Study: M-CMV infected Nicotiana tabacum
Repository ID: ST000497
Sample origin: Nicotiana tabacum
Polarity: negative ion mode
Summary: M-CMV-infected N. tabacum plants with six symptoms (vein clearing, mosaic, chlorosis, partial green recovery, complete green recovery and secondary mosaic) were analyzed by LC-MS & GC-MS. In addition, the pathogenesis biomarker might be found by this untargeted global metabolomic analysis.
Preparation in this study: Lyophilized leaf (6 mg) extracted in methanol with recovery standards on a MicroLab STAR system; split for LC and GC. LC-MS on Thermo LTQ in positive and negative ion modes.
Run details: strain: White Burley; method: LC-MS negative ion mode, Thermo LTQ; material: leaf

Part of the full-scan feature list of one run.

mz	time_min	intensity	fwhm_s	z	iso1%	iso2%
495.4	5.61	1.0e4	3	1	42	-
915.4	5.62	9.7e3	10	-	-	-
845.2	5.62	5.9e3	5	-	-	-
281.3	5.63	2.1e5	2	1	22	-
873.1	5.63	1.3e4	3	-	-	-
848.3	5.64	2.0e4	20	-	-	-
513.2	5.64	1.6e4	2	1	34	9
263.4	5.64	6.5e3	2	-	-	-
349.0	5.65	2.4e4	2	1	17	-
92.3	5.66	1.2e4	6	-	-	-
476.5	5.66	7.2e3	3	1	51	-
219.2	5.67	9.5e4	3	1	14	-
302.6	5.67	2.0e4	3	1	28	-
863.2	5.67	1.4e4	16	-	-	-
299.4	5.67	7.3e3	2	-	-	-
301.5	5.67	6.0e3	2	-	-	-
336.5	5.68	5.2e4	3	1	25	5
412.0	5.68	3.6e4	3	1	15	-
332.4	5.69	6.5e4	26	1	35	-
862.2	5.69	3.4e4	18	-	-	-
873.6	5.69	2.7e4	42	-	-	-
269.4	5.69	2.5e4	2	1	23	-
397.9	5.69	2.1e4	3	-	-	-
405.5	5.69	1.4e4	51	-	-	-
406.9	5.70	1.2e4	7	1	25	-
678.8	5.70	7.0e3	7	-	-	-
406.6	5.70	1.5e4	7	-	-	-
841.7	5.70	1.2e4	5	1	62	-
448.6	5.70	6.0e3	32	-	-	-
833.7	5.71	2.3e4	13	-	-	-
859.2	5.71	8.6e3	8	-	-	-
506.5	5.71	7.1e3	4	-	-	-
400.4	5.72	1.2e4	4	-	-	-
367.5	5.72	7.6e3	5	-	-	-
937.6	5.72	6.8e3	14	-	-	-
665.0	5.72	5.9e3	12	-	-	-
831.6	5.72	7.4e4	7	1	54	-
499.5	5.72	8.7e3	2	1	36	-
773.3	5.73	1.1e5	6	1	43	-
759.7	5.73	4.1e4	46	-	-	-
